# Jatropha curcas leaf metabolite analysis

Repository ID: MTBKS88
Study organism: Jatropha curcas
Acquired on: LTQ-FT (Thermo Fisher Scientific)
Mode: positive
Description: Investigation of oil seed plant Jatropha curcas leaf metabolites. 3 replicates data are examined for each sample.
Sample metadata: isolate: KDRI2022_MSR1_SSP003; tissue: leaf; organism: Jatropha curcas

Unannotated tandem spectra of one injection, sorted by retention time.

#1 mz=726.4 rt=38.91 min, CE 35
257.3/27
269.2/30
349.2/100
365.4/22
456.9/20
467.3/30
501.3/47
511.2/28
513.2/32
570.8/21
599.6/20
627.9/29
639.2/22
641.5/41
655.4/21
657.5/26
658.6/29
665.6/24
672.8/21
673.5/26
680.3/21
708.0/40

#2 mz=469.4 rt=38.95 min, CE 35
333.0/29
337.1/6
344.9/6
353.4/6
357.1/11
365.2/9
370.5/6
378.3/15
397.8/11
400.9/53
401.6/8
404.4/6
422.8/47
423.5/8
424.8/10
425.4/8
427.4/45
437.2/100
440.5/7
441.4/13
451.1/26
452.2/7

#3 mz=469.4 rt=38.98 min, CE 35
135.2/7
240.9/4
301.2/5
333.0/13
357.4/5
380.8/6
385.1/9
396.1/14
401.0/50
409.0/7
413.1/4
418.5/6
423.1/18
427.4/40
430.6/9
433.1/9
437.3/100
439.8/6
441.1/7
449.2/7
451.2/27
452.2/10

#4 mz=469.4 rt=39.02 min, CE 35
319.3/13
332.9/15
338.3/9
364.8/11
400.4/13
401.1/64
401.9/9
409.2/12
415.4/16
422.8/14
423.4/18
425.3/8
426.2/9
427.3/35
433.3/13
437.3/100
450.5/9
451.2/38
452.1/20
453.2/12
454.1/8
457.6/23

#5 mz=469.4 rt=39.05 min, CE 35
230.9/7
260.1/6
333.0/10
348.8/8
349.4/6
357.3/10
361.9/11
365.2/6
384.8/6
395.6/6
401.0/40
402.0/7
422.9/32
424.1/13
425.0/14
427.4/11
434.1/13
437.3/100
438.3/15
451.2/24
452.1/12
459.9/22

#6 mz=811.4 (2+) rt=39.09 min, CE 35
666.2/14
667.0/4
680.2/49
681.0/15
722.8/14
723.4/3
728.0/6
736.8/100
737.5/24
788.3/17
789.1/6
793.7/9
801.8/4
994.5/3
995.5/3
1065.5/5
1066.5/6
1164.5/11
1165.5/17
1166.6/4
1221.5/4
1222.6/7

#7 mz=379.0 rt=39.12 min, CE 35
310.0/30
311.0/100

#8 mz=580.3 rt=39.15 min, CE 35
174.1/5
195.2/10
196.1/6
275.4/8
308.9/5
335.1/6
336.3/19
349.3/6
365.2/5
367.2/53
368.3/100
418.4/10
422.0/4
437.2/5
448.4/4
449.4/14
545.3/6
547.6/7
548.4/51
551.0/6
554.2/7
559.0/5

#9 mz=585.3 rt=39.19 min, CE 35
184.0/2
201.1/3
259.1/2
331.2/2
401.2/4
431.3/15
445.3/4
457.2/22
461.3/9
499.3/100
567.3/15

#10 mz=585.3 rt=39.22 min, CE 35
184.1/2
201.1/3
259.2/2
331.1/3
401.2/4
431.3/15
445.3/4
457.3/16
461.2/7
499.3/100
567.3/14

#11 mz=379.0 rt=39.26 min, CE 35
310.1/38
311.0/100

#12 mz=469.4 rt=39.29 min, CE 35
161.3/8
271.2/7
307.0/28
333.0/14
335.1/10
348.3/10
357.2/20
369.4/7
392.8/6
395.3/11
400.9/28
422.6/9
423.2/34
425.5/18
427.4/9
437.3/100
438.2/6
441.1/8
442.4/8
451.2/30
452.3/13
460.3/8

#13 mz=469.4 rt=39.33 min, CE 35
155.0/8
212.1/7
251.1/7
275.1/6
285.9/6
332.9/7
335.2/12
357.1/25
371.2/8
400.5/15
401.2/19
403.2/8
408.8/10
412.4/7
415.4/15
423.0/14
433.4/22
437.3/100
449.4/13
451.3/26
452.3/14
460.8/6

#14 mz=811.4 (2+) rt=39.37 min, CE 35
665.8/6
666.5/10
679.8/20
680.5/40
681.4/3
722.8/12
723.6/6
728.1/7
736.7/100
737.5/29
788.2/18
789.0/8
793.7/11
801.7/4
995.5/3
1065.5/6
1066.5/5
1164.5/13
1165.5/15
1166.5/4
1221.5/4
1222.6/6

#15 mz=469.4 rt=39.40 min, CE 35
135.0/6
215.5/10
233.2/11
243.3/7
270.7/8
289.0/6
307.3/10
311.5/7
323.4/11
334.9/12
341.2/7
357.3/29
383.9/7
400.9/19
410.3/16
415.4/19
426.4/7
433.4/11
437.3/100
438.3/11
450.3/9
451.3/44

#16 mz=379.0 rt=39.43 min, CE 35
310.0/32
311.0/100

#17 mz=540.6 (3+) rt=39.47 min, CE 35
215.6/12
327.3/45
339.1/11
369.3/12
440.2/20
440.9/13
455.2/11
456.8/11
472.2/15
483.0/43
491.4/21
493.4/13
496.1/14
505.9/16
523.1/34
524.8/10
527.3/15
531.3/12
680.4/19
736.4/100
808.0/14
872.5/11

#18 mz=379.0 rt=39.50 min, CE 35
310.0/30
311.0/100

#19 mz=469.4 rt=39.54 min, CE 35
135.1/12
237.2/5
289.0/5
303.4/8
325.0/5
332.9/7
335.0/6
335.8/5
349.0/5
357.2/13
382.3/5
388.2/9
395.3/5
400.9/33
403.2/4
411.0/10
423.0/24
424.1/4
437.3/100
449.1/6
451.2/17
452.0/5

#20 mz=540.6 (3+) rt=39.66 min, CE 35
327.2/35
396.4/19
467.3/19
472.6/46
474.6/17
479.3/14
483.0/65
485.8/13
491.4/19
494.1/12
497.3/14
501.7/15
505.6/25
509.2/11
512.4/13
513.3/19
521.1/12
522.7/18
523.4/87
525.7/29
736.4/100
784.4/12

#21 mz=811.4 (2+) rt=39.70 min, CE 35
666.2/19
667.0/4
680.1/74
681.0/15
722.7/19
728.1/8
736.4/75
737.0/100
738.0/4
787.9/12
788.6/20
793.2/11
794.1/8
801.7/9
994.5/6
1065.5/10
1066.6/6
1164.6/23
1165.6/19
1166.6/5
1221.5/9
1222.6/9

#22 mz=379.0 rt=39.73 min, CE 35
310.0/31
311.0/100

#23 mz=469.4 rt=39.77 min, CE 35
223.3/13
300.6/17
307.2/7
320.9/8
333.1/22
335.4/20
337.3/7
339.0/10
356.2/15
357.1/23
381.7/11
400.8/59
401.9/14
422.9/26
425.2/17
434.1/8
437.3/100
438.6/11
448.9/7
451.4/27
452.3/17
454.2/19

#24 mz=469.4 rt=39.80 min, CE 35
191.2/11
235.2/12
249.3/10
281.2/10
297.7/10
333.0/31
357.3/32
365.2/18
380.3/10
400.9/98
401.9/16
405.0/14
411.2/12
412.7/10
423.1/31
427.2/13
431.6/14
437.3/100
451.3/32
452.4/16
455.4/9
460.4/17

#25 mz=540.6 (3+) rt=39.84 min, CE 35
205.2/10
327.2/29
336.5/8
395.8/14
414.8/12
427.1/8
455.7/9
472.0/11
473.0/26
483.0/14
496.0/12
497.2/18
505.7/10
513.4/17
522.4/24
523.2/53
527.5/8
531.2/24
532.7/9
679.9/16
736.5/100
872.3/16

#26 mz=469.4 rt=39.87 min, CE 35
317.3/6
333.0/31
335.5/7
357.4/42
388.3/9
394.7/25
397.3/10
401.0/38
401.9/11
405.2/8
406.0/15
411.0/8
423.1/26
427.4/22
437.3/100
438.4/18
441.2/9
451.4/54
452.3/9
454.2/12
460.6/7
469.2/9

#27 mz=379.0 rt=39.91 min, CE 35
310.0/28
311.0/100

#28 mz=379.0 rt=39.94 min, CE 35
310.0/30
311.0/100

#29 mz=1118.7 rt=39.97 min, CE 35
725.5/18
768.6/25
813.3/44
829.5/27
909.5/52
989.1/32
998.8/35
1020.5/16
1042.4/100
1068.4/54
1072.4/28
1086.5/55
1100.5/52

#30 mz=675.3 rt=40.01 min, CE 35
497.2/4
557.2/5
616.3/9
630.3/2
643.3/43
644.3/95
645.3/36
646.3/3
657.3/100
658.4/15

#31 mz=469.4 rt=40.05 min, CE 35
145.3/12
173.2/14
187.3/13
197.2/11
213.2/13
215.2/35
233.2/17
257.2/12
307.3/100
323.3/17
400.9/21
415.2/32
422.9/22
426.4/17
433.3/11
437.4/31
441.1/36
442.3/20
451.3/62
454.1/35
455.3/23
469.1/30

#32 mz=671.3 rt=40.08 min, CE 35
347.2/2
365.2/6
421.2/3
509.3/100
510.4/8

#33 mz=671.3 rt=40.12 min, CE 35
347.3/3
365.2/5
421.2/3
509.3/100
510.4/10

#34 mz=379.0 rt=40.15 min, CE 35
310.0/29
311.0/100

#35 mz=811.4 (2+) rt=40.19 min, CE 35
666.1/14
679.8/24
680.5/34
722.7/13
723.5/3
727.8/3
736.7/100
737.5/16
787.8/7
788.6/16
793.2/7
794.1/4
801.8/6
994.5/3
995.4/3
1065.5/6
1066.5/5
1164.5/14
1165.6/12
1166.6/4
1221.5/6
1222.6/6

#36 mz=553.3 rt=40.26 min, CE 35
203.1/3
259.2/7
331.1/5
359.3/3
373.2/4
387.2/7
391.3/22
415.3/3
441.3/5
455.3/15
483.2/100
484.3/6
533.5/3
535.3/13
541.7/4

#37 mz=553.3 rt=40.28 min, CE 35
203.2/3
259.2/6
321.2/2
331.1/5
359.2/3
373.2/4
387.3/7
391.3/23
415.3/3
441.3/5
455.2/17
483.3/100
484.2/5
535.3/14
541.6/3
542.2/2

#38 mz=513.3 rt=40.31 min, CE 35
259.3/3
313.0/2
343.6/2
351.3/100
367.4/3
375.2/4
383.3/6
387.2/2
393.3/5
403.2/6
421.5/3
435.3/4
441.5/6
444.9/6
449.1/3
459.2/10
469.3/3
472.1/3
477.2/25
495.3/52
504.2/7

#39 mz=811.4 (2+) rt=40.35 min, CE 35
666.2/12
667.1/4
679.8/18
680.5/36
681.5/2
722.7/13
723.6/3
728.3/4
736.7/100
737.5/19
788.2/17
789.1/5
793.7/6
801.7/5
994.5/3
1065.5/5
1066.5/5
1164.6/12
1165.5/13
1166.6/4
1221.6/6
1222.6/5

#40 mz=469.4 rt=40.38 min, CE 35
189.3/22
245.1/25
297.8/17
307.2/19
322.3/22
333.1/49
357.4/19
369.1/20
395.7/17
397.4/26
399.3/22
400.9/100
404.3/16
411.8/16
415.6/16
423.0/85
424.0/17
425.3/50
433.3/27
437.3/74
451.2/61
452.2/25

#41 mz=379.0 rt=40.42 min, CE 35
310.0/30
311.0/100

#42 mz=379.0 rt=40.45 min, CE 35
310.0/30
311.0/100

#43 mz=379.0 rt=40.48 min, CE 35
310.0/32
311.0/100

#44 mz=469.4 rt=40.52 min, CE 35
298.8/16
323.3/10
333.1/16
335.7/10
350.9/11
357.1/12
392.7/10
400.9/49
405.2/22
409.4/11
411.0/11
412.4/13
413.4/36
420.3/18
423.0/100
425.3/42
433.4/11
437.2/69
446.3/15
451.1/38
452.1/18
459.7/54

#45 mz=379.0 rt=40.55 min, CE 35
310.0/31
310.9/100

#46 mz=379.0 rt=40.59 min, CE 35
310.0/31
311.0/100

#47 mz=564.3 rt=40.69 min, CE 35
255.3/20
257.5/16
269.2/83
275.3/26
284.3/28
349.2/62
351.3/69
382.8/14
385.3/18
413.4/21
433.4/33
442.3/16
474.2/16
475.5/23
530.7/30
534.8/100
535.7/30
542.8/50
543.7/26
546.3/38
547.4/15
552.8/21

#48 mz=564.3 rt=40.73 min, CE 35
269.3/55
275.2/37
331.1/18
332.6/12
333.4/13
349.3/83
351.3/51
401.9/20
413.3/15
433.5/37
439.3/19
465.4/29
468.2/14
486.0/16
495.4/12
496.9/12
535.0/100
536.8/25
542.9/67
546.2/46
547.3/23
554.9/23

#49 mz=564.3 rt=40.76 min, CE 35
195.2/10
269.4/40
275.3/22
349.4/49
351.4/20
423.8/16
433.3/23
451.1/9
468.0/12
471.7/12
485.3/10
505.4/10
507.1/9
518.2/22
534.8/100
535.5/30
536.9/12
541.7/14
542.9/64
546.6/16
547.3/9
549.9/15

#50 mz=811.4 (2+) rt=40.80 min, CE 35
666.2/15
667.0/3
680.1/53
681.0/14
722.8/17
723.6/3
727.8/5
736.7/100
737.5/27
788.2/18
789.0/7
793.3/7
794.1/6
801.8/6
994.5/3
1065.5/7
1066.5/6
1164.6/14
1165.6/14
1166.6/4
1221.5/6
1222.6/7

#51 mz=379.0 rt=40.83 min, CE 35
310.0/30
311.0/100

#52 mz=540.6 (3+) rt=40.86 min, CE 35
327.3/29
392.4/12
405.0/32
419.5/11
435.5/17
440.2/11
471.7/14
473.0/20
482.7/47
491.2/12
494.3/18
496.6/22
497.7/18
505.0/15
505.7/15
509.5/18
523.3/47
525.6/11
626.3/13
662.4/10
735.5/12
736.5/100

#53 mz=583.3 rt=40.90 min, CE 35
259.1/7
331.2/9
347.3/10
373.2/2
387.2/4
403.3/6
421.3/56
422.4/5
427.3/29
441.2/27
442.3/2
457.2/3
469.2/11
483.4/7
499.2/100
500.3/8
514.2/3
551.3/5

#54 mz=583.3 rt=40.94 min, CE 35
259.2/6
331.2/7
347.2/9
387.3/4
403.3/7
421.3/55
422.4/4
427.2/27
428.3/2
441.3/26
457.3/3
469.2/12
483.3/9
499.3/100
500.3/8
514.2/2
551.3/6

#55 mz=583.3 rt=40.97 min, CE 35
259.2/7
331.2/7
347.2/9
387.2/4
403.3/7
421.3/58
422.3/6
427.3/31
441.3/26
457.2/4
469.2/10
483.3/7
499.3/100
500.4/9
514.3/2
551.4/5
553.4/4

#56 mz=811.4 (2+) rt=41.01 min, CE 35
665.8/6
666.5/9
680.1/52
681.0/8
722.7/14
723.5/3
728.2/4
736.6/100
737.5/20
788.1/19
789.0/5
793.3/8
794.1/5
802.1/5
994.4/4
1065.5/6
1066.5/5
1164.5/14
1165.6/13
1166.6/5
1221.6/7
1222.6/6

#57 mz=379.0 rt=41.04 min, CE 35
310.0/31
311.0/100

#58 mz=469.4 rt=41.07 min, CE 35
203.2/22
213.2/16
261.3/22
333.0/31
345.2/31
356.9/20
371.3/29
379.2/37
383.9/16
396.6/33
400.8/100
404.8/16
422.7/30
423.4/28
427.4/20
433.0/28
437.4/83
449.4/34
451.2/98
452.0/26
453.9/39
460.8/17

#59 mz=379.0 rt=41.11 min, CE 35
310.0/30
311.0/100

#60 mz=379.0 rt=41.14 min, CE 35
310.0/32
311.0/100

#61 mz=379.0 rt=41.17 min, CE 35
310.0/30
311.0/100

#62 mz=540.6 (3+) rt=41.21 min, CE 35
327.2/19
369.1/14
409.6/10
440.3/12
457.7/12
459.3/11
464.0/28
465.4/17
473.1/13
483.0/41
491.3/23
505.9/17
507.7/14
509.5/35
514.8/17
522.2/22
523.4/41
531.0/22
680.4/11
736.3/100
736.9/27
810.6/12

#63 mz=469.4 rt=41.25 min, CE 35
239.2/4
275.2/5
294.9/5
307.2/5
333.0/10
345.3/15
349.1/11
355.1/6
357.0/5
367.3/8
377.6/5
379.1/6
395.3/4
397.3/5
400.9/6
409.1/6
415.2/15
423.1/28
433.3/56
434.3/4
437.2/15
451.3/100
